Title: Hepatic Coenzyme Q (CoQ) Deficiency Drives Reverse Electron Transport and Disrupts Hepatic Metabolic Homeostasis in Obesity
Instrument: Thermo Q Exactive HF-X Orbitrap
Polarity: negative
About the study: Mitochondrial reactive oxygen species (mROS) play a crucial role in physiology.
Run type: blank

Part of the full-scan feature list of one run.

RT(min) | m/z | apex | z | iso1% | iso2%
15.46 | 248.961 | 6.3e4 | - | - | -
15.46 | 160.908 | 6.0e4 | - | - | -
15.46 | 356.943 | 5.9e4 | - | - | -
15.48 | 256.996 | 3.3e5 | 1 | 8 | -
15.48 | 201.026 | 3.1e5 | 1 | 12 | -
15.48 | 176.949 | 2.5e5 | - | - | -
15.48 | 236.916 | 1.9e5 | - | - | -
15.48 | 96.977 | 1.4e5 | - | - | -
15.48 | 238.912 | 1.2e5 | - | - | -
15.48 | 178.945 | 9.8e4 | - | - | -
15.48 | 114.921 | 8.9e4 | - | - | -
15.48 | 414.985 | 8.1e4 | 1 | 13 | -
15.48 | 274.940 | 6.0e4 | - | - | -
15.50 | 174.993 | 3.5e6 | 1 | 4 | 1
15.50 | 90.971 | 8.0e5 | - | - | -
15.50 | 234.921 | 2.1e5 | - | - | -
15.50 | 180.957 | 1.3e5 | - | - | -
15.50 | 290.971 | 1.1e5 | - | - | -
15.50 | 100.986 | 1.1e5 | - | - | -
15.50 | 398.954 | 7.5e4 | - | - | -
15.50 | 312.899 | 7.5e4 | - | - | -
15.50 | 456.995 | 7.0e4 | 1 | 14 | -
15.50 | 294.942 | 6.7e4 | - | - | -
15.50 | 422.915 | 6.5e4 | - | - | -
15.50 | 240.871 | 6.2e4 | - | - | -
15.52 | 194.906 | 4.0e6 | - | - | -
15.52 | 116.929 | 2.7e6 | - | - | -
15.52 | 132.982 | 1.7e6 | 1 | 2 | 1
15.52 | 143.916 | 7.1e5 | - | - | -
15.52 | 195.906 | 6.8e5 | 1 | 9 | -
15.52 | 89.025 | 5.7e5 | 1 | 4 | -
15.52 | 272.883 | 3.9e5 | - | - | -
15.52 | 99.926 | 3.3e5 | - | - | -
15.52 | 117.929 | 2.8e5 | 1 | 8 | -
15.52 | 192.912 | 2.0e5 | - | - | -
15.52 | 273.891 | 1.3e5 | - | - | -
15.52 | 338.999 | 1.3e5 | - | - | -
15.52 | 381.009 | 1.1e5 | 1 | 10 | -
15.52 | 236.953 | 1.1e5 | - | - | -
15.52 | 196.902 | 9.1e4 | - | - | -
15.52 | 255.881 | 8.4e4 | - | - | -
15.52 | 144.916 | 8.1e4 | - | - | -
15.52 | 118.927 | 8.0e4 | - | - | -
15.52 | 273.883 | 7.7e4 | - | - | -
15.55 | 96.970 | 6.7e4 | - | - | -
15.57 | 191.020 | 7.8e4 | - | - | -
15.59 | 121.030 | 1.6e5 | - | - | -
15.62 | 100.986 | 1.3e5 | - | - | -
15.64 | 95.980 | 2.2e5 | - | - | -
15.69 | 119.035 | 1.1e5 | - | - | -
15.74 | 178.984 | 7.1e4 | - | - | -
15.76 | 196.994 | 1.5e6 | 1 | 3 | 1
15.76 | 166.984 | 4.1e5 | - | - | -
15.76 | 95.980 | 2.6e5 | - | - | -
15.76 | 155.947 | 2.3e5 | 1 | 14 | -
15.76 | 197.994 | 1.5e5 | 1 | 13 | -
15.76 | 221.031 | 8.5e4 | - | - | -
15.78 | 256.961 | 1.6e5 | - | - | -
15.78 | 214.985 | 7.0e4 | - | - | -
15.83 | 181.010 | 2.2e5 | 1 | 5 | -
15.85 | 154.948 | 2.4e6 | - | - | -
15.85 | 101.061 | 1.9e5 | - | - | -
15.85 | 156.945 | 1.4e5 | - | - | -
15.85 | 198.991 | 7.9e4 | - | - | -
15.85 | 233.979 | 7.1e4 | 1 | 22 | -
15.85 | 210.960 | 6.7e4 | - | - | -
15.85 | 270.943 | 6.2e4 | - | - | -
15.87 | 172.958 | 1.1e7 | - | - | -
15.87 | 155.002 | 1.6e6 | 1 | 2 | -
15.87 | 173.958 | 1.1e6 | 1 | 14 | 2
15.87 | 76.970 | 7.4e5 | - | - | -
15.87 | 232.979 | 7.2e5 | 1 | 2 | 2
15.87 | 292.946 | 2.8e5 | - | - | -
15.87 | 132.868 | 2.2e5 | - | - | -
15.87 | 96.977 | 1.9e5 | - | - | -
15.87 | 100.986 | 1.6e5 | - | - | -
15.87 | 179.038 | 1.1e5 | 1 | 7 | -
15.87 | 252.970 | 1.1e5 | - | - | -
15.87 | 227.005 | 9.7e4 | - | - | -
15.92 | 155.947 | 2.3e5 | - | - | -
15.94 | 174.955 | 8.5e5 | - | - | -
17.48 | 114.902 | 8.3e4 | - | - | -
17.57 | 132.868 | 3.3e5 | - | - | -
17.76 | 232.925 | 2.0e6 | - | - | -
17.76 | 310.902 | 4.8e5 | - | - | -
17.76 | 292.892 | 3.7e5 | - | - | -
17.76 | 233.924 | 2.7e5 | - | - | -
17.76 | 370.869 | 1.4e5 | 1 | 26 | 20
17.76 | 311.902 | 9.1e4 | 1 | 14 | 15
17.76 | 293.891 | 7.5e4 | - | - | -
17.76 | 156.002 | 7.3e4 | - | - | -
17.85 | 256.961 | 1.4e5 | - | - | -
17.85 | 254.961 | 1.4e5 | - | - | -
17.98 | 334.939 | 6.6e4 | - | - | -
18.03 | 134.866 | 1.1e5 | - | - | -
18.10 | 176.984 | 2.9e5 | - | - | -
18.20 | 136.863 | 1.4e5 | - | - | -
18.27 | 156.944 | 5.9e4 | - | - | -
18.32 | 94.981 | 6.7e6 | - | - | -
18.32 | 76.970 | 1.1e6 | - | - | -
